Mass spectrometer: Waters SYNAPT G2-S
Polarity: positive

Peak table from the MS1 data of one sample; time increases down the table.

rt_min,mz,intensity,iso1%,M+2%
9.47,230.143,5.1e2,-,-
9.47,284.813,4.8e2,-,-
9.47,152.023,4.6e2,-,-
9.47,255.120,4.6e2,-,-
9.47,160.097,4.1e2,-,-
9.47,577.245,3.3e2,-,-
9.47,104.071,3.2e2,-,-
9.47,258.822,3.1e2,-,-
9.47,457.270,2.2e2,-,-
9.53,399.307,2.0e3,-,-
9.53,735.524,1.7e3,-,-
9.53,405.173,1.5e3,-,-
9.53,443.336,1.3e3,-,-
9.53,445.171,8.2e2,-,-
9.53,705.129,7.6e2,-,-
9.53,398.240,6.3e2,-,-
9.53,706.130,6.1e2,-,-
9.53,692.497,5.3e2,-,-
9.53,707.473,5.2e2,-,-
9.53,427.207,5.1e2,-,-
9.53,707.126,4.6e2,-,-
9.53,664.517,4.6e2,-,-
9.53,114.092,4.4e2,-,-
9.53,621.269,3.8e2,-,-
9.53,686.200,3.7e2,-,-
9.53,245.880,2.9e2,-,-
9.53,365.104,2.8e2,-,-
9.53,709.323,2.7e2,-,-
9.59,184.889,2.1e3,18,-
9.59,365.136,2.0e3,-,-
9.59,224.029,9.5e2,-,-
9.59,547.361,6.0e2,-,-
9.59,684.200,5.3e2,-,-
9.59,157.084,3.6e2,-,-
9.66,256.263,2.0e3,-,-
9.66,171.149,1.6e3,-,-
9.66,353.208,1.5e3,-,-
9.66,166.084,1.4e3,-,-
9.66,114.067,1.2e3,-,-
9.66,360.243,1.2e3,-,-
9.66,201.073,1.1e3,-,-
9.66,132.077,6.7e2,-,-
9.66,232.811,5.9e2,-,-
9.66,368.776,5.9e2,-,-
9.66,503.334,5.6e2,-,-
9.66,376.218,5.1e2,-,-
9.66,320.864,4.4e2,-,-
9.66,465.170,4.3e2,-,-
9.66,163.124,2.7e2,-,-
9.66,566.888,2.6e2,-,-
9.72,216.837,1.2e3,-,-
9.72,243.121,9.1e2,-,-
9.72,332.330,7.7e2,-,-
9.72,271.188,7.3e2,-,-
9.72,515.355,6.5e2,-,-
9.72,369.262,5.7e2,-,-
9.72,350.256,5.4e2,-,-
9.72,216.923,5.2e2,-,-
9.72,623.376,4.9e2,-,-
9.72,153.066,4.7e2,-,-
9.72,393.299,4.6e2,-,-
9.72,302.079,4.4e2,-,-
9.72,637.246,3.8e2,-,-
9.72,318.123,3.8e2,-,-
9.72,135.003,3.6e2,-,-
9.80,250.178,2.1e3,-,-
9.80,279.093,1.8e3,-,-
9.80,383.277,9.9e2,-,-
9.80,427.302,9.9e2,-,-
9.80,252.876,6.6e2,-,-
9.80,449.198,6.0e2,-,-
9.80,137.071,5.8e2,-,-
9.80,336.837,5.7e2,-,-
9.80,402.357,5.5e2,-,-
9.80,136.049,4.9e2,-,-
9.80,300.788,4.5e2,-,-
9.80,556.769,3.9e2,-,-
9.80,489.193,3.8e2,-,-
9.80,191.131,3.5e2,-,-
9.80,430.244,3.5e2,-,-
9.80,316.761,3.5e2,-,-
9.80,384.747,3.2e2,-,-
9.80,327.175,2.9e2,-,-
9.80,204.149,2.7e2,-,-
9.86,200.863,1.7e3,-,-
9.86,268.850,7.9e2,-,-
9.86,136.022,7.3e2,-,-
9.86,229.068,6.0e2,-,-
9.86,368.870,5.8e2,-,-
9.86,399.250,4.3e2,-,-
9.86,206.129,3.1e2,-,-
9.86,189.054,2.8e2,-,-
9.86,206.876,2.7e2,-,-
9.86,258.139,2.6e2,-,-
9.86,640.734,2.4e2,-,-
9.94,273.094,2.0e3,17,-
9.94,187.126,1.4e3,-,-
9.94,230.248,7.8e2,-,-
9.94,240.004,4.7e2,-,-
9.94,284.824,4.4e2,-,-
9.94,166.110,4.4e2,-,-
9.94,121.040,4.1e2,-,-
9.94,610.182,4.0e2,-,-
9.94,151.098,4.0e2,-,-
9.94,155.155,3.4e2,-,-
9.94,725.296,2.7e2,-,-
10.00,457.348,1.9e3,-,-
10.00,174.128,1.1e3,-,-
10.00,199.181,1.1e3,-,-
10.00,261.110,1.0e3,-,-
10.00,352.810,5.3e2,-,-
10.00,631.273,3.9e2,-,-
10.00,347.292,3.7e2,-,-
10.00,472.812,3.5e2,-,-
10.00,257.099,3.2e2,-,-
10.00,199.096,3.0e2,-,-
10.00,114.894,2.7e2,-,-
10.05,377.210,1.5e3,-,-
10.05,247.167,4.9e2,-,-
10.05,231.121,4.1e2,-,-
10.05,258.279,4.1e2,-,-
10.05,441.299,3.4e2,-,-
10.05,221.163,2.5e2,-,-
10.13,361.146,1.7e3,-,-
10.13,301.075,1.6e3,-,-
10.13,303.104,6.0e2,-,-
10.13,352.806,5.1e2,-,-
10.13,133.077,4.9e2,-,-
10.13,593.219,3.7e2,-,-
10.13,787.586,3.6e2,-,-
10.13,204.125,3.1e2,-,-
10.13,280.094,3.1e2,-,-
10.13,305.159,2.8e2,-,-
10.13,177.139,2.0e2,-,-
10.13,175.086,1.9e2,-,-
10.19,284.294,1.4e3,-,-
10.19,530.845,5.3e2,-,-
10.19,163.122,3.5e2,-,-
10.19,175.123,3.0e2,-,-
10.19,558.094,3.0e2,-,-
10.19,549.193,2.8e2,-,-
10.19,172.153,2.5e2,-,-
10.19,187.145,2.3e2,-,-
10.19,171.062,2.2e2,-,-
10.27,427.338,1.2e3,-,-
10.27,383.312,1.1e3,-,-
10.27,333.095,8.8e2,-,-
10.27,213.146,8.3e2,-,-
10.27,313.233,3.8e2,-,-
10.27,245.135,3.6e2,-,-
10.27,165.138,3.5e2,-,-
10.27,244.924,3.2e2,-,-
10.27,313.163,3.2e2,-,-
10.27,184.111,2.9e2,-,-
10.27,617.246,2.0e2,-,-
10.33,495.336,1.1e3,-,-
10.33,151.087,5.0e2,-,-
10.33,148.112,4.3e2,-,-
10.33,161.108,3.6e2,-,-
10.33,241.178,3.1e2,-,-
10.33,327.381,2.9e2,-,-
10.33,376.258,2.8e2,-,-
10.33,370.867,2.3e2,-,-
10.41,261.131,1.1e3,-,-
10.41,245.100,1.0e3,-,-
10.41,182.058,9.5e2,-,-
10.41,305.156,4.8e2,-,-
10.41,259.115,4.6e2,-,-
10.41,420.884,4.0e2,-,-
10.41,285.204,3.8e2,-,-
10.41,167.090,3.4e2,-,-
10.41,624.758,2.4e2,-,-
10.41,349.181,2.2e2,-,-
10.41,262.181,2.2e2,-,-
10.41,417.118,1.8e2,-,-
10.41,197.130,1.8e2,-,-
10.46,207.111,7.4e2,-,-
10.46,271.152,7.3e2,-,-
10.46,185.115,6.9e2,-,-
10.46,200.863,6.3e2,-,-
10.46,329.192,4.7e2,-,-
10.46,190.133,4.3e2,-,-
10.46,398.243,4.2e2,-,-
10.46,505.167,3.5e2,-,-
10.46,336.837,3.1e2,-,-
10.46,118.065,3.0e2,-,-
10.52,148.087,1.1e3,-,-
10.52,802.798,4.2e2,-,-
10.52,165.102,3.9e2,-,-
10.52,304.300,3.4e2,-,-
10.52,182.190,3.3e2,-,-
10.52,141.103,3.3e2,-,-
10.52,199.124,2.6e2,-,-
10.52,165.048,2.3e2,-,-
10.52,489.196,2.2e2,-,-
10.60,429.239,2.2e3,22,-
10.60,441.354,1.4e3,-,-
10.60,289.125,6.6e2,-,-
10.60,818.764,4.1e2,-,-
10.60,658.791,2.6e2,-,-
10.66,430.913,9.2e2,-,-
10.66,514.872,7.1e2,-,-
10.66,414.268,7.1e2,-,-
10.66,203.128,3.8e2,-,-
10.66,126.078,2.6e2,-,-
10.66,313.235,2.5e2,-,-
10.66,149.023,2.2e2,-,-
10.66,204.149,2.2e2,-,-
10.74,553.380,1.4e3,-,-
10.74,382.316,7.4e2,-,-
10.74,178.134,5.0e2,-,-
10.74,557.093,4.9e2,-,-
10.74,180.114,4.7e2,-,-
10.74,412.846,2.3e2,-,-
10.74,205.145,2.1e2,-,-
10.74,130.160,2.0e2,-,-
10.79,273.167,1.8e3,21,-
10.79,195.124,5.7e2,-,-
10.79,285.130,4.6e2,-,-
10.79,175.123,3.8e2,-,-
10.79,162.112,3.5e2,-,-
10.79,190.135,3.3e2,-,-
10.79,400.819,2.9e2,-,-
10.87,638.214,2.0e3,-,-
10.87,338.343,1.8e3,-,-
10.87,666.819,8.4e2,-,-
10.87,264.845,4.4e2,-,-
10.87,206.129,3.1e2,-,-
10.87,164.143,3.0e2,-,-
10.87,289.155,2.6e2,-,-
10.87,363.108,2.0e2,-,-
10.87,831.681,1.9e2,-,-
10.93,218.108,5.8e2,-,-
10.93,179.118,5.0e2,-,-
10.93,259.153,3.9e2,-,-
10.93,520.817,2.5e2,-,-
10.93,361.242,2.4e2,-,-
10.93,630.785,2.3e2,-,-
10.93,251.046,2.2e2,-,-
10.99,441.297,2.1e3,27,-
10.99,582.401,5.7e2,-,-
10.99,216.128,5.6e2,-,-
10.99,367.150,5.1e2,-,-
10.99,347.130,4.2e2,-,-
10.99,147.092,3.4e2,-,-
10.99,152.082,2.8e2,-,-
10.99,126.087,2.4e2,-,-
10.99,155.118,1.9e2,-,-
11.06,582.860,7.0e2,-,-
11.06,315.181,4.6e2,-,-
11.06,640.822,2.9e2,-,-
11.06,166.134,2.7e2,-,-
11.06,182.129,2.3e2,-,-
11.06,604.783,2.1e2,-,-
11.12,498.901,4.0e2,-,-
11.12,421.152,3.7e2,-,-
11.12,187.146,3.3e2,-,-
11.12,104.959,2.3e2,-,-
11.20,349.184,2.5e2,-,-
11.20,241.107,2.3e2,-,-
11.20,216.921,2.1e2,-,-
11.20,255.976,2.0e2,-,-
11.20,122.072,1.9e2,-,-
11.26,199.181,9.3e2,-,-
11.26,509.322,5.9e2,-,-
11.26,558.094,3.8e2,-,-
11.26,362.151,3.5e2,-,-
11.26,489.190,2.6e2,-,-
11.26,202.135,2.3e2,-,-
11.26,175.098,2.2e2,-,-
11.26,166.951,1.9e2,-,-
11.34,171.100,1.5e3,-,-
11.34,677.441,7.6e2,-,-
11.34,846.699,3.4e2,-,-
11.34,259.116,3.4e2,-,-
11.34,175.123,2.7e2,-,-
11.34,156.079,2.7e2,-,-
11.34,421.320,2.2e2,-,-
11.34,672.764,1.8e2,-,-
11.34,176.936,1.7e2,-,-
11.39,318.125,4.6e2,-,-
11.39,127.087,2.8e2,-,-
11.39,325.270,2.6e2,-,-
11.39,373.218,2.4e2,-,-
11.39,169.135,2.0e2,-,-
11.39,448.885,1.7e2,-,-
11.45,152.118,7.3e2,-,-
11.45,289.068,7.0e2,-,-
11.45,441.107,6.8e2,-,-
11.45,178.097,2.6e2,-,-
11.45,221.163,2.5e2,-,-
11.45,385.291,2.5e2,-,-
11.45,600.835,2.3e2,-,-
11.53,373.120,2.0e3,27,-
11.53,389.095,1.2e3,-,-
11.53,153.102,5.0e2,-,-
11.53,187.094,4.3e2,-,-
11.53,305.157,3.4e2,-,-
11.53,630.780,3.3e2,-,-
11.53,192.115,2.8e2,-,-
11.53,313.237,2.4e2,-,-
11.59,425.134,5.9e2,-,-
11.59,245.136,4.7e2,-,-
11.59,174.082,4.6e2,-,-
11.59,163.123,4.2e2,-,-
11.59,168.113,4.1e2,-,-
11.59,303.104,3.9e2,-,-
11.59,493.121,3.1e2,-,-
11.59,559.091,2.3e2,-,-
11.59,110.061,1.9e2,-,-
11.59,756.725,1.7e2,-,-
11.66,147.092,5.8e2,-,-
11.66,250.867,4.6e2,-,-
11.66,666.829,3.2e2,-,-
11.66,831.683,3.1e2,-,-
11.66,469.326,3.0e2,-,-
11.66,192.140,2.7e2,-,-
11.66,160.097,1.4e2,-,-
11.72,244.925,4.0e2,-,-
11.72,258.279,3.5e2,-,-
11.72,114.092,3.2e2,-,-
11.72,509.094,2.7e2,-,-
11.72,284.330,2.0e2,-,-
11.80,333.094,1.2e3,-,-
11.80,176.119,8.1e2,-,-
11.80,734.807,6.0e2,-,-
11.80,193.133,5.9e2,-,-
11.80,398.239,3.7e2,-,-
11.80,189.052,3.4e2,-,-
11.80,206.130,3.1e2,-,-
11.80,457.083,3.0e2,-,-
11.80,164.144,2.8e2,-,-
11.80,375.119,2.8e2,-,-
11.80,461.141,2.8e2,-,-
11.80,683.286,2.0e2,-,-
11.86,179.064,1.2e3,-,-
11.86,165.139,4.4e2,-,-
11.86,758.220,4.1e2,-,-
11.86,167.079,3.5e2,-,-
11.86,430.388,3.2e2,-,-
11.86,104.071,3.2e2,-,-
11.86,818.761,2.5e2,-,-
11.86,160.087,2.4e2,-,-
11.86,449.200,2.3e2,-,-
11.86,299.183,1.9e2,-,-
11.91,779.148,1.1e3,73,68
11.91,158.097,7.9e2,-,-
11.91,164.118,6.2e2,-,-
11.91,239.089,4.6e2,-,-
11.91,352.894,2.2e2,-,-
11.91,178.158,2.0e2,-,-
11.91,422.150,1.7e2,-,-
11.91,479.846,1.7e2,-,-
11.99,150.128,4.8e2,-,-
11.99,318.123,4.2e2,-,-
11.99,261.074,3.6e2,-,-
11.99,164.107,3.0e2,-,-
11.99,359.204,2.6e2,-,-
12.05,274.097,3.9e2,-,-
12.05,317.050,3.2e2,-,-
12.05,650.853,2.8e2,-,-
12.05,606.775,2.3e2,-,-
12.13,381.110,6.1e2,-,-
12.13,139.123,6.1e2,-,-
12.13,126.092,3.1e2,-,-
12.13,536.793,3.0e2,-,-
12.13,782.734,2.9e2,-,-
12.13,218.110,2.8e2,-,-
12.13,199.096,2.5e2,-,-
12.13,684.199,2.2e2,-,-
12.13,417.114,2.2e2,-,-
12.13,163.087,2.1e2,-,-
12.13,409.270,1.7e2,-,-
12.19,429.240,8.0e2,43,-
12.19,149.108,4.7e2,-,-
12.19,157.083,4.4e2,-,-
12.19,203.131,3.7e2,-,-
12.19,609.260,3.1e2,-,-
12.19,126.087,2.7e2,-,-
12.19,832.692,2.7e2,-,-
12.19,604.782,2.6e2,-,-
12.19,136.049,2.4e2,-,-
12.19,193.109,1.6e2,-,-
12.26,834.739,6.5e2,-,-
12.26,530.839,5.5e2,-,-
12.26,546.825,5.1e2,-,-
12.26,277.105,4.8e2,-,-
12.26,229.106,3.4e2,-,-
12.26,350.263,3.3e2,-,-
12.26,191.117,3.3e2,-,-
12.26,287.146,3.2e2,-,-
12.26,510.782,2.0e2,-,-
12.32,233.078,8.3e2,-,-
12.32,818.771,5.7e2,-,-
12.32,153.103,5.4e2,-,-
12.32,384.840,4.8e2,-,-
12.32,166.109,4.4e2,-,-
12.32,465.168,4.0e2,-,-
12.32,150.092,2.9e2,-,-
12.32,829.720,2.4e2,-,-
